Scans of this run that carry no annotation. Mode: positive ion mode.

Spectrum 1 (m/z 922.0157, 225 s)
922.016:100 883.568:6 785.275:6 758.126:5 747.311:5 622.015:5 606.215:5 541.079:4 475.395:5 395.130:6 381.143:5 374.013:5 346.224:5 262.914:4 233.172:6 191.052:4 181.090:5 157.038:5

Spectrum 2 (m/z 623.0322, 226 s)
623.032:91 558.017:33 541.010:13 540.006:100 478.987:5 477.989:38 475.994:23 457.983:6 455.987:19 415.973:15 413.976:15 393.970:22 373.965:4 353.955:5 351.960:9 331.954:12 329.959:4 289.944:6

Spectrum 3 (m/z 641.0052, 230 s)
637.962:4 622.026:8 604.018:4 603.039:11 602.024:100 589.478:5 583.029:7 582.015:6 562.020:5 540.012:8 457.229:4 397.089:4 368.021:5 320.962:4 252.072:4 238.095:4 168.900:4 125.997:6

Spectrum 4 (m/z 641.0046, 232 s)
641.004:13 622.044:4 622.015:4 617.972:6 603.029:16 602.026:100 601.955:5 582.019:10 562.021:4 540.013:8 518.013:7 517.981:4 309.954:4 269.045:5 260.077:4 252.073:6 223.023:4 188.010:4

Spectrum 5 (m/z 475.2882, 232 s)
475.288:100 473.271:4 459.282:4 458.286:6 457.278:51 417.280:7 400.280:5 399.280:7 359.181:3 283.178:3 276.113:4 275.111:58 275.065:4 263.114:4 261.134:14 220.087:5 217.106:6 173.141:4

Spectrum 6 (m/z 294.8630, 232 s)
293.143:6 274.195:7 248.100:9 248.006:6 245.150:8 243.053:6 227.140:9 216.119:34 203.107:14 202.108:100 152.989:10 145.051:19 141.127:9 134.972:7 124.124:6 123.119:35 102.094:9 99.046:8

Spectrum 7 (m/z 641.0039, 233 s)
603.020:13 602.022:100 601.920:5 583.032:4 582.023:4 544.284:6 541.990:4 538.023:4 537.138:4 455.980:5 430.211:5 351.147:4 325.904:8 309.922:4 297.113:4 276.001:6 269.160:5 259.938:5

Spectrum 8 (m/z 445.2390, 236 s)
445.241:100 427.234:11 397.743:4 387.471:5 387.237:5 371.166:5 319.045:4 263.077:4 263.028:5 249.118:4 233.078:5 231.083:42 231.049:4 202.108:15 192.069:4 175.157:7 137.097:5 107.084:4

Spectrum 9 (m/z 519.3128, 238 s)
519.314:100 502.306:16 502.241:3 501.303:45 484.282:2 483.289:9 443.309:4 431.821:3 321.146:4 320.144:7 319.136:73 317.117:3 262.153:2 261.131:4

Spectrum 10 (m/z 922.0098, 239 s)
922.018:100 736.393:6 686.746:5 677.976:8 643.978:5 637.540:5 622.025:10 476.145:6 471.138:5 457.815:7 445.107:5 440.009:5 393.023:5 368.984:5 310.174:5 218.847:6 192.067:8 186.054:5

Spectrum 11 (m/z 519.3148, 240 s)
519.312:100 502.310:7 501.300:47 484.298:7 483.291:18 461.306:4 443.308:3 320.139:12 319.136:87 261.128:4

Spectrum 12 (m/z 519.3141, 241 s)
519.310:100 517.304:5 503.304:8 502.310:5 501.300:25 483.313:8 461.306:9 349.240:5 331.223:10 321.142:6 320.143:7 319.137:73 244.930:5 226.115:5 185.107:16 128.034:5 123.119:5 102.084:5

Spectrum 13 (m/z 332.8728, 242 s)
274.111:7 260.168:7 245.150:13 242.140:10 241.148:11 228.130:11 227.141:23 217.127:8 216.126:42 203.112:9 202.109:100 162.077:10 160.070:11 159.065:27 149.098:7 145.053:23 123.120:15 116.109:9

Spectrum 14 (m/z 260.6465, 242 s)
236.137:4 235.134:29 230.095:14 229.089:19 191.144:9 189.125:5 187.106:5 186.106:41 185.099:100 177.129:21 170.076:28 170.016:6 152.005:7 127.033:39 126.026:35 121.065:11 107.051:14 99.015:5

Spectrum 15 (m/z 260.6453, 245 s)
249.153:10 236.139:8 235.133:40 230.101:7 229.084:24 202.109:22 189.134:12 187.107:10 186.101:18 185.100:100 177.129:31 171.117:13 170.075:49 157.065:12 127.030:22 126.024:28 107.050:32 95.056:8

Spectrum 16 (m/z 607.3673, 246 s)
607.365:100 590.370:4 589.355:33 571.350:8 553.191:3 549.358:3 531.346:5 525.057:3 449.662:2 408.188:4 407.190:27 364.153:3 357.880:3 349.194:3 321.184:3 193.081:3 185.025:3 133.090:3

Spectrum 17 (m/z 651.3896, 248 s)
651.395:100 634.390:10 633.378:21 622.031:3 616.378:3 581.204:3 572.979:3 451.219:9 415.208:4 364.141:3 268.092:3 261.060:3 193.081:3 185.095:3 177.018:4 175.098:3 154.892:3 143.083:4

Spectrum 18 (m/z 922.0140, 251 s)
922.021:100 841.391:7 791.021:7 622.031:10 618.162:4 599.250:6 586.957:4 530.211:5 521.267:5 389.127:5 370.098:6 362.954:5 310.155:5 305.043:4 265.008:6 217.133:4 201.000:6 181.085:7

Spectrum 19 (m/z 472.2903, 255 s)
472.292:5 284.181:5 275.115:14 259.175:15 258.171:84 243.138:5 242.142:10 218.139:7 217.127:15 216.124:100 202.110:6 201.110:8 176.092:7 159.066:31 145.048:5 123.118:7 115.038:8 101.026:11

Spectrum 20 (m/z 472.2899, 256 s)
457.276:25 372.216:9 371.219:38 331.188:12 325.217:11 324.213:26 319.151:10 275.112:52 258.169:83 217.128:12 216.122:100 204.113:8 202.107:25 201.116:15 177.115:13 162.076:9 159.065:19 102.096:9

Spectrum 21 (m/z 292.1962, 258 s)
284.181:9 275.136:8 263.137:8 245.150:18 235.133:14 228.127:10 216.124:50 212.066:7 203.112:8 202.109:100 177.130:10 169.096:11 162.080:10 145.048:17 123.117:14 123.083:7 108.056:10 102.095:30

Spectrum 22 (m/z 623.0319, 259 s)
623.033:98 558.017:32 541.009:13 540.006:100 478.991:6 477.990:39 475.993:23 457.984:7 455.988:21 415.973:15 413.977:15 393.972:23 373.963:5 353.955:6 351.960:11 331.954:12 289.944:7 287.948:5

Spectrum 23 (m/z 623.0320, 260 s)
623.032:94 559.022:5 558.017:32 541.006:11 540.005:100 478.988:5 477.989:41 475.994:24 457.983:6 455.987:20 415.972:16 413.976:13 393.970:24 353.957:6 351.960:8 331.954:11 289.943:7 269.936:5

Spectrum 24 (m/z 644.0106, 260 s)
644.009:79 603.028:17 602.024:100 601.972:13 582.026:21 562.003:7 539.999:10 539.015:6 518.020:8 477.978:6 457.990:6 452.979:6 329.104:6 257.112:6 174.879:6 163.114:7 151.115:6 109.098:6

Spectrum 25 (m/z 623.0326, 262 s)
623.032:100 558.017:32 541.009:11 540.007:97 478.991:4 477.990:37 475.995:21 457.982:5 455.987:18 415.971:14 413.977:14 393.971:21 353.956:5 351.960:8 331.954:9 291.938:4 290.928:5 289.943:7

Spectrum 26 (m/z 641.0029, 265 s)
641.002:21 638.262:5 613.973:6 603.022:22 602.022:100 601.937:5 583.024:5 527.091:5 518.009:7 353.227:6 346.038:8 328.031:5 263.086:6 217.204:5 208.105:6 179.044:11 133.046:6 123.112:5

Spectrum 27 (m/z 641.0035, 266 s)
640.997:10 603.027:25 602.023:100 597.315:4 582.011:8 562.021:6 546.275:6 542.002:7 541.016:5 539.999:4 477.964:4 456.984:4 367.184:5 329.147:4 311.948:4 308.107:4 279.247:4 173.133:8

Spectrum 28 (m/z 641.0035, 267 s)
621.964:6 603.036:15 602.020:100 582.011:12 558.002:8 540.993:9 540.003:7 537.996:8 532.780:6 522.249:8 518.002:7 516.820:7 390.235:6 337.198:12 301.036:6 280.167:6 183.149:7 166.063:7

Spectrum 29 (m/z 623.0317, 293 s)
623.033:93 559.021:5 558.017:32 541.008:14 540.007:100 478.990:5 477.990:37 475.995:23 457.983:7 455.988:21 415.972:12 413.977:13 393.971:23 353.957:5 351.959:7 331.954:13 329.957:5 289.945:6

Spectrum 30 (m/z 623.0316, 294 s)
623.033:98 558.018:32 541.008:13 540.006:100 478.985:5 477.989:40 475.994:23 457.985:7 455.987:19 415.973:14 413.976:14 393.971:25 353.957:6 351.959:10 331.953:14 291.939:5 289.944:7 287.948:5

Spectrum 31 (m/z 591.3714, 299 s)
591.374:100 589.360:2 575.375:3 574.364:14 573.364:40 533.372:4 515.348:3 409.197:2 408.195:9 407.189:21 365.173:2 349.172:3 347.177:2

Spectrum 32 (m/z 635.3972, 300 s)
635.397:100 619.394:4 618.379:7 617.389:19 578.384:2 577.448:1 577.391:2 491.051:1 452.212:2 451.222:6 451.134:1 369.117:1 365.166:2 243.056:1 230.095:1 219.115:1 164.937:1 101.076:1

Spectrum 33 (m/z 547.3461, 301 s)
547.344:100 545.262:3 531.342:4 530.338:19 529.336:68 490.350:3 489.345:7 472.349:3 471.330:9 436.995:2 364.168:10 363.161:59 306.161:2 305.157:5

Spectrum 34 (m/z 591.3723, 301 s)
591.372:100 575.365:3 574.363:15 573.361:50 533.367:6 515.353:2 408.194:5 407.188:23 365.157:2 349.182:2

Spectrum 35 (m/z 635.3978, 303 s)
635.398:100 622.034:1 620.393:1 619.398:2 618.390:10 617.390:28 617.307:1 578.397:1 577.386:5 559.381:2 452.201:2 451.215:12

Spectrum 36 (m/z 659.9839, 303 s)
658.379:30 658.261:6 657.377:100 641.031:7 623.033:8 603.031:6 602.016:17 548.223:7 534.058:6 365.163:8 349.173:7 337.260:7 335.254:9 233.079:6 229.043:6 215.053:7 202.134:7 98.988:7

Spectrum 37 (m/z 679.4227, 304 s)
679.423:100 663.419:1 662.412:6 662.359:1 661.417:19 661.346:1 622.424:1 622.033:1 621.412:3 603.413:1 578.150:1 496.248:3 495.241:6 437.229:1 367.186:1 353.178:1 147.066:1 103.041:1

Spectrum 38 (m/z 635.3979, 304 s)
635.399:100 633.161:4 617.386:12 617.135:4 579.021:4 578.380:6 577.406:11 451.222:13 411.017:4 405.188:4 311.845:4 285.196:5 239.037:4 216.118:4 209.031:4 203.058:4

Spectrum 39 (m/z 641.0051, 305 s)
641.003:14 603.037:25 602.022:100 582.006:12 580.119:9 564.742:8 529.017:9 415.966:8 393.026:8 349.171:8 333.205:8 308.992:8 235.119:8 219.123:8 216.120:9 193.087:8 133.082:9 103.038:11

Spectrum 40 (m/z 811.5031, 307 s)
811.502:100 794.497:3 793.491:5 767.033:4 508.064:3 429.119:3 388.173:4 377.137:3 369.162:4 367.120:4 328.165:3 277.105:3 271.187:3 231.050:3 229.087:4 192.091:3 164.922:3 103.045:5

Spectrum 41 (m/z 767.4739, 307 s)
767.480:100 750.462:6 749.466:17 709.489:6 598.999:6 583.290:10 496.309:6 483.309:6 445.228:8 358.117:6 285.005:8 249.111:7 235.104:6 208.958:6 177.111:6 161.104:9 133.086:8 111.121:8

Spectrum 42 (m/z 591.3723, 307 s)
591.368:100 573.352:6 534.370:3 424.015:5 408.191:11 407.196:16 385.185:4 349.163:9 333.196:5 329.141:4 286.930:4 254.092:4 250.179:4 195.039:3 172.066:4 167.039:3 149.128:4 123.048:3

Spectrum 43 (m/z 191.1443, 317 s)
149.096:5 135.083:10 135.045:4 133.069:4 122.072:6 121.067:25 109.064:4 108.055:16 107.051:100 103.057:9

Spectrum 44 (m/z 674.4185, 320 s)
261.109:4 247.081:6 246.086:17 245.083:100 202.100:4 201.095:20 186.067:5 142.020:5

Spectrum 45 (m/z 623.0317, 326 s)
623.031:98 558.015:34 541.010:14 540.006:100 477.988:46 475.994:26 457.983:7 455.986:22 415.973:16 413.975:15 395.970:5 393.970:26 373.963:5 353.956:5 351.960:9 331.954:13 289.942:9 287.947:5

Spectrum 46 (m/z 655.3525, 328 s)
388.175:3 383.173:10 367.165:3 366.167:19 365.164:100 355.177:3 348.154:5 347.154:30 332.190:5 331.187:26 261.110:4

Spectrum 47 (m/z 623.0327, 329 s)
623.032:97 559.018:4 558.017:32 541.011:11 540.006:100 478.986:4 477.989:38 475.993:20 457.980:5 455.986:17 415.974:12 413.977:11 393.971:18 353.956:5 351.961:9 331.955:12 289.944:7 283.020:7

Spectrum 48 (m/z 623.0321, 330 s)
623.032:87 559.017:5 558.015:35 541.010:11 540.005:100 477.988:43 475.993:23 457.984:7 455.988:22 415.971:16 413.975:16 393.970:25 353.957:6 351.959:9 331.953:11 289.944:7 283.019:5 125.993:5

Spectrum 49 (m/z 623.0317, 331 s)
623.032:100 558.016:29 541.007:12 540.005:94 478.991:4 477.989:32 475.993:21 457.981:7 455.987:18 415.971:12 413.975:14 393.970:19 353.955:5 351.959:8 331.955:9 329.957:5 289.942:6 287.947:5

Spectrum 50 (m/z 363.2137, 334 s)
363.212:100 345.205:23 331.179:9 313.181:21 290.029:5 247.012:6 220.986:5 220.090:5 213.044:5 200.107:5 162.074:5 153.037:7 147.116:7 145.050:16 123.119:14 113.061:5 111.086:9 102.098:10

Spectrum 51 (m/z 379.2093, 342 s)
377.274:9 353.202:6 353.156:13 335.155:9 323.147:7 319.197:6 311.282:9 248.098:10 247.093:100 231.127:6 225.109:10 207.100:6 207.071:8 202.105:12 185.041:6 144.096:8 133.971:6 115.957:6

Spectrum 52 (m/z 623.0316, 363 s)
623.032:100 558.017:31 541.010:9 540.006:94 477.989:37 475.993:20 457.983:6 455.988:19 415.971:14 413.975:15 395.971:4 393.971:19 353.955:4 351.960:7 331.954:11 329.958:4 289.943:6 269.936:4

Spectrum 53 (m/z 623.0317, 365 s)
623.031:99 558.017:35 541.011:13 540.006:100 477.989:37 475.994:21 457.983:7 455.988:18 415.972:13 413.977:15 395.967:5 393.972:22 353.956:5 351.959:10 331.953:12 291.940:5 289.943:6 287.948:5

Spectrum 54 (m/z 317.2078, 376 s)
317.205:100 298.186:5 261.040:5 260.060:16 231.042:5 228.115:5 216.122:8 203.098:5 203.036:6 202.109:5 198.090:5 197.143:5 196.068:5 185.099:5 154.007:10 128.041:6 107.082:5 107.051:14

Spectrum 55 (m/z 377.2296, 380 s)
377.228:100 351.193:11 345.204:14 339.189:40 331.218:8 317.223:9 314.178:11 313.173:21 311.295:8 308.224:6 295.023:6 289.146:17 211.147:6 206.191:6 202.106:25 159.041:7 145.022:6 113.043:6

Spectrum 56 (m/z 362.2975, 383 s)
362.297:17 341.323:20 340.319:100 303.206:8 302.195:56 302.138:8 284.266:17 283.266:63 234.184:7 202.109:24 159.057:6 145.051:9 141.143:6 125.119:7 123.118:35 102.093:54 101.029:6 95.077:6

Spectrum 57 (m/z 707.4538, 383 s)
707.457:100 656.069:1 649.445:3 649.378:2 648.383:1 640.414:1 539.276:3 417.254:1 413.272:1 363.285:1 341.200:1 317.209:1 263.239:1 249.110:1 222.139:1 208.134:1 165.104:1 138.090:1

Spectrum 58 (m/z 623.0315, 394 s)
623.033:98 558.016:33 541.009:12 540.006:100 478.986:5 477.990:43 475.993:22 457.984:8 455.986:19 415.973:15 413.977:16 393.970:22 373.964:5 353.954:5 351.962:9 331.951:12 289.943:7 287.947:5

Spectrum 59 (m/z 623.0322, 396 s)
623.034:91 558.018:34 541.011:14 540.007:100 477.990:39 475.996:25 457.983:8 455.987:24 415.971:15 413.978:16 393.972:25 351.960:9 349.964:5 331.953:14 290.929:5 289.945:8 287.948:5 269.937:8

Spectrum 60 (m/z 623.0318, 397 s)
623.032:96 559.019:7 558.018:35 541.013:13 540.007:100 478.988:5 477.989:39 475.994:24 457.981:6 455.989:23 415.973:17 413.977:13 395.969:5 393.971:22 351.960:10 331.954:15 311.947:5 289.945:7

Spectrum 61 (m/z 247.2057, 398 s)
232.133:3 164.120:3 163.114:41 148.086:5 136.087:6 135.082:50 125.090:4 124.083:5 121.061:3 108.056:14 107.051:100

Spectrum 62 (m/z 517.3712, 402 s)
517.376:100 514.236:5 482.339:5 400.227:5 391.166:6 367.188:5 356.994:5 340.329:5 325.259:6 223.045:6 123.108:5

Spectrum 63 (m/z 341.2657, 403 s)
341.263:100 298.306:5 296.343:5 295.119:4 284.272:13 283.269:22 282.195:4 252.911:4 233.155:4 215.005:4 202.101:7 183.059:5 99.047:4

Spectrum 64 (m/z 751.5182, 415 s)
751.516:100 651.538:3 397.125:3 395.128:2 378.269:2 377.316:3 369.354:2 368.357:8 341.267:2 338.183:6 337.179:8 324.199:2 259.216:3 202.110:6 184.150:2 184.068:2 120.970:2 102.095:2

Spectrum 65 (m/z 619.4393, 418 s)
619.440:100 558.017:26 541.008:5 540.006:84 477.990:31 475.992:15 457.984:4 455.988:15 415.971:9 413.977:10 395.969:3 393.970:16 373.964:4 354.942:3 353.955:4 351.962:6 331.952:7 289.942:4

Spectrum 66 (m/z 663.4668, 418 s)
663.468:100 661.505:2 622.031:9 573.358:2 519.258:5 503.527:2 349.166:2 346.896:2 336.320:1 311.981:2 300.134:1 267.102:2 248.213:2 239.088:2 202.117:2 200.948:1 196.105:2 163.092:2

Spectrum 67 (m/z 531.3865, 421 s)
531.386:100 475.298:1 419.242:2 364.176:1 363.171:11 349.182:1 307.109:9 251.046:5 131.056:1 103.096:1

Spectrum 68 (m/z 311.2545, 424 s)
311.256:100 309.169:6 309.134:8 303.177:8 285.125:7 277.206:7 268.167:8 231.133:6 229.095:7 215.101:7 215.055:7 208.117:6 202.112:6 152.113:7 149.130:12 147.116:14 105.076:7 95.051:8

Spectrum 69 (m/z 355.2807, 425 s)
355.282:42 339.382:18 338.377:100 311.297:14 297.338:5 296.329:36 282.317:9 258.168:15 202.110:4 123.119:3 109.102:3 102.093:3 100.111:6

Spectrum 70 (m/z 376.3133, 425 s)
374.304:20 369.358:24 368.350:100 328.318:10 324.215:10 313.305:6 312.295:8 311.292:78 305.204:5 303.198:10 302.197:48 258.164:5 202.106:11 184.171:9 157.104:5 140.147:6 123.118:46 102.093:54

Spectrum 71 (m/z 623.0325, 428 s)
623.033:86 558.017:33 541.010:11 540.006:100 478.989:5 477.991:37 475.993:22 457.983:6 455.987:20 415.972:12 413.978:15 393.971:19 373.964:5 353.954:5 351.958:8 331.954:11 289.942:9 287.947:4

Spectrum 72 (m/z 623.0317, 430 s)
623.032:100 559.017:5 558.016:32 541.007:13 540.005:100 477.988:34 475.991:23 457.981:6 455.986:19 415.972:12 413.976:16 393.970:15 373.964:4 351.959:6 331.952:10 291.937:5 289.942:6 269.936:5

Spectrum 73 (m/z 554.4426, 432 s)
554.439:11 552.619:6 366.335:7 341.322:28 340.319:100 300.288:3 296.331:4 284.267:9 283.262:43 123.118:13 115.040:4 102.094:13

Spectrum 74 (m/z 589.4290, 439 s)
589.428:100 587.379:1 554.363:1 489.419:1 425.231:1 411.359:2 360.159:1 340.389:1 305.257:1 305.158:1 264.195:1 244.167:1 225.121:1 163.038:1 149.133:1 147.127:1 134.110:1 105.072:1

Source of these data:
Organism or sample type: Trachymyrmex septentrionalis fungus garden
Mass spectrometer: maXis
Material: fungus garden
Method: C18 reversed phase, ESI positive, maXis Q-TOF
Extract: dichloromethane:methanol 2:1
Study: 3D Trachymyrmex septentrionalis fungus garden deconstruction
